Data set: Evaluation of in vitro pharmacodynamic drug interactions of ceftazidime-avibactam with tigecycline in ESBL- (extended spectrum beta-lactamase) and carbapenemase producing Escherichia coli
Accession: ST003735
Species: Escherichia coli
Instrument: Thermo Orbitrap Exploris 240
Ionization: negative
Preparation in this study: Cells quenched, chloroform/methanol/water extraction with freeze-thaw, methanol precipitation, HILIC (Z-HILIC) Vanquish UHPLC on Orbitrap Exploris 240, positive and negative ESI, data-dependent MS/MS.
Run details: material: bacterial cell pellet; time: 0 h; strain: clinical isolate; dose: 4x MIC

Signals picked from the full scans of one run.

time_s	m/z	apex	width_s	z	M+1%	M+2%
545	241.081	5.4e5	6	-	-	-
545	390.001	3.8e5	13	-	-	-
545	155.002	2.9e5	49	-	-	-
545	821.002	2.2e5	10	-	-	-
545	70.338	2.2e5	4	-	-	-
545	323.084	1.7e5	5	-	-	-
545	486.007	1.5e5	9	-	-	-
545	405.087	1.4e5	5	-	-	-
545	141.005	1.3e5	5	-	-	-
545	285.026	1.0e5	9	-	-	-
545	686.017	9.2e4	3	-	-	-
545	154.058	8.5e4	9	-	-	-
545	140.995	9.9e5	3	-	-	-
545	320.997	6.0e5	18	-	-	-
545	159.078	5.7e5	5	-	-	-
546	299.006	2.0e5	49	-	-	-
546	119.073	1.3e5	36	-	-	-
546	634.993	9.3e4	9	-	-	-
546	554.007	1.4e5	6	-	-	-
546	244.055	9.4e4	5	-	-	-
546	772.995	9.1e4	6	-	-	-
547	388.985	9.1e4	21	-	-	-
547	548.054	7.5e4	6	-	-	-
548	450.077	1.3e6	9	-	-	-
548	532.080	8.4e5	8	1	13	-
548	696.085	2.8e5	9	-	-	-
548	76.032	2.6e5	14	-	-	-
548	266.115	2.0e5	5	-	-	-
548	269.212	1.5e5	146	-	-	-
548	206.039	1.4e5	9	-	-	-
548	354.058	1.3e5	8	-	-	-
549	614.083	4.4e5	9	-	-	-
549	203.064	3.7e5	9	-	-	-
549	518.064	1.4e5	7	-	-	-
549	200.054	1.2e5	9	-	-	-
549	285.067	8.6e4	9	-	-	-
549	207.042	1.8e6	11	-	-	-
549	267.118	1.4e6	6	-	-	-
549	368.074	1.3e6	9	1	7	-
549	286.071	1.1e6	9	-	-	-
549	190.052	2.6e5	15	-	-	-
549	451.081	1.3e5	7	-	-	-
549	180.023	1.2e5	9	-	-	-
549	449.074	1.0e5	7	-	-	-
549	263.105	8.8e4	6	-	-	-
549	431.125	7.5e4	6	-	-	-
549	272.055	7.2e4	4	-	-	-
550	436.062	1.5e5	7	-	-	-
550	600.067	9.2e4	7	-	-	-
551	137.105	2.4e5	179	-	-	-
551	778.088	1.5e5	9	-	-	-
552	121.061	2.3e5	12	-	-	-
552	387.043	1.1e5	5	-	-	-
552	118.051	1.0e5	8	-	-	-
552	367.071	9.7e4	7	-	-	-
553	266.078	2.1e5	18	-	-	-
553	297.244	1.2e5	73	-	-	-
553	158.989	7.6e4	8	-	-	-
554	203.023	1.7e5	42	-	-	-
554	714.507	7.5e4	13	-	-	-
555	119.017	5.8e5	19	-	-	-
555	221.155	9.9e4	23	-	-	-
556	267.072	9.9e4	16	-	-	-
556	61.988	1.8e6	6	-	-	-
556	352.213	2.1e5	23	-	-	-
556	305.013	1.2e5	8	-	-	-
556	294.179	1.0e5	16	-	-	-
556	130.087	8.5e4	19	-	-	-
556	258.182	8.5e4	7	-	-	-
556	235.122	8.3e4	20	-	-	-
557	253.145	1.1e5	10	-	-	-
558	119.017	5.8e5	8	-	-	-
558	179.038	4.7e5	36	-	-	-
558	85.030	3.2e5	6	-	-	-
558	223.027	1.6e5	21	-	-	-
558	222.034	1.5e5	13	-	-	-
558	688.492	1.5e5	9	1	43	-
558	141.011	1.4e5	5	-	-	-
558	266.074	8.5e4	26	-	-	-
558	307.068	3.0e5	9	1	12	7
559	222.030	2.4e5	13	-	-	-
559	303.034	1.5e5	12	-	-	-
559	167.033	8.5e4	6	-	-	-
559	119.035	7.6e4	28	-	-	-
559	156.991	8.4e5	17	-	-	-
559	367.089	1.8e5	8	1	14	-
559	375.179	1.1e5	11	1	36	-
559	75.009	7.2e4	14	-	-	-
561	323.045	2.8e5	13	-	-	-
561	61.988	2.0e6	7	-	-	-
562	493.085	1.0e5	7	1	20	-
563	146.966	6.3e5	6	-	-	-
563	425.059	8.5e4	10	-	-	-
563	61.988	2.1e6	3	-	-	-
563	141.021	4.3e5	8	-	-	-
563	202.026	1.2e5	132	-	-	-
565	119.017	5.5e5	13	-	-	-
566	141.041	2.1e5	4	-	-	-
566	61.018	2.2e6	5	-	-	-
566	140.995	2.4e5	6	-	-	-
566	85.030	1.5e5	7	-	-	-
566	86.000	8.1e4	135	-	-	-
568	156.991	9.3e5	96	1	6	-
568	116.973	4.2e5	15	-	-	-
568	61.018	2.1e6	3	-	-	-
568	251.059	8.8e4	16	-	-	-
569	73.030	3.8e5	42	-	-	-
571	129.976	1.9e5	17	-	-	-
572	170.092	1.4e5	148	-	-	-
573	61.018	2.2e6	5	-	-	-
574	83.025	5.0e5	23	-	-	-
574	141.013	2.4e5	11	-	-	-
574	213.017	1.9e5	8	-	-	-
574	61.018	2.1e6	3	-	-	-
576	141.041	1.3e5	3	-	-	-
576	61.018	2.0e6	3	-	-	-
576	122.065	3.2e5	19	-	-	-
576	140.995	1.5e5	3	-	-	-
578	83.025	4.8e5	7	-	-	-
579	73.030	3.8e5	8	-	-	-
580	61.018	2.0e6	3	-	-	-
583	201.026	1.1e6	96	-	-	-
583	77.029	2.3e5	2	-	-	-
584	83.025	4.8e5	2	-	-	-
585	92.048	2.6e5	39	-	-	-
586	77.029	1.4e6	3	-	-	-
587	61.018	2.0e6	6	-	-	-
587	162.006	2.4e5	6	-	-	-
587	140.994	1.1e5	13	-	-	-
588	142.020	7.7e5	3	-	-	-
588	159.032	3.9e5	8	1	3	-
588	74.025	2.5e5	8	-	-	-
588	388.074	1.0e5	11	-	-	-
588	232.925	8.5e4	107	-	-	-
588	136.863	7.7e4	12	-	-	-
588	89.024	4.0e5	27	-	-	-
588	172.958	2.6e5	76	-	-	-
589	320.048	1.3e5	16	-	-	-
589	293.029	8.9e4	26	-	-	-
590	121.944	8.3e4	30	-	-	-
591	61.018	2.0e6	3	-	-	-
591	77.029	9.9e5	3	-	-	-
592	179.056	1.2e5	26	-	-	-
593	106.041	7.5e4	4	-	-	-
593	61.018	2.1e6	3	-	-	-
593	145.062	6.2e5	6	1	7	-
593	230.040	3.1e5	8	-	-	-
593	119.947	2.1e5	38	-	-	-
593	227.065	1.9e5	8	1	9	-
595	61.018	2.0e6	6	-	-	-
595	134.866	9.9e4	94	-	-	-
596	61.018	2.0e6	4	-	-	-
596	132.868	2.8e5	29	-	-	-
596	180.924	1.0e5	52	-	-	-
597	155.002	2.6e5	3	-	-	-
598	203.023	1.3e5	94	-	-	-
600	61.018	2.0e6	4	-	-	-
600	134.865	1.6e5	102	-	-	-
600	125.043	3.6e5	7	1	4	-
600	130.992	1.2e5	7	-	-	-
602	73.030	3.6e5	7	-	-	-
602	141.014	1.3e5	11	-	-	-
603	132.868	2.8e5	14	-	-	-
604	235.974	1.2e5	136	-	-	-
604	242.086	1.3e5	15	-	-	-
605	136.863	8.4e4	11	-	-	-
606	108.043	2.0e6	3	-	-	-
606	141.040	7.4e4	12	-	-	-
609	155.002	3.5e5	23	-	-	-
609	251.077	2.4e5	6	1	11	-
609	154.062	9.2e4	12	-	-	-
610	160.083	2.1e6	18	-	-	-
610	61.018	2.1e6	6	-	-	-
610	190.046	8.2e5	8	-	-	-
610	245.060	4.5e5	18	-	-	-
610	291.114	2.1e5	8	-	-	-
610	272.049	1.0e5	9	-	-	-
610	239.074	9.1e5	6	-	-	-
610	179.038	1.2e5	6	1	9	-
610	282.008	1.1e5	5	-	-	-
610	107.039	9.7e4	7	-	-	-
610	278.001	9.3e4	24	-	-	-
610	202.029	7.7e4	139	-	-	-
611	77.029	5.6e5	9	-	-	-
611	166.001	1.7e5	9	-	-	-
611	141.014	1.0e5	9	-	-	-
611	250.982	1.2e5	89	-	-	-
613	61.018	1.9e6	3	-	-	-
615	266.071	9.2e4	10	-	-	-
615	108.043	2.2e6	4	-	-	-
615	259.130	7.4e4	6	-	-	-
616	73.030	4.0e5	17	-	-	-
616	89.024	3.4e5	11	-	-	-
616	61.018	1.9e6	4	-	-	-
616	377.092	1.2e5	69	-	-	-
617	321.050	1.9e5	9	-	-	-
618	116.973	1.7e5	12	-	-	-
618	132.868	2.7e5	9	-	-	-
620	179.038	1.5e5	14	-	-	-
620	136.863	7.5e4	19	-	-	-
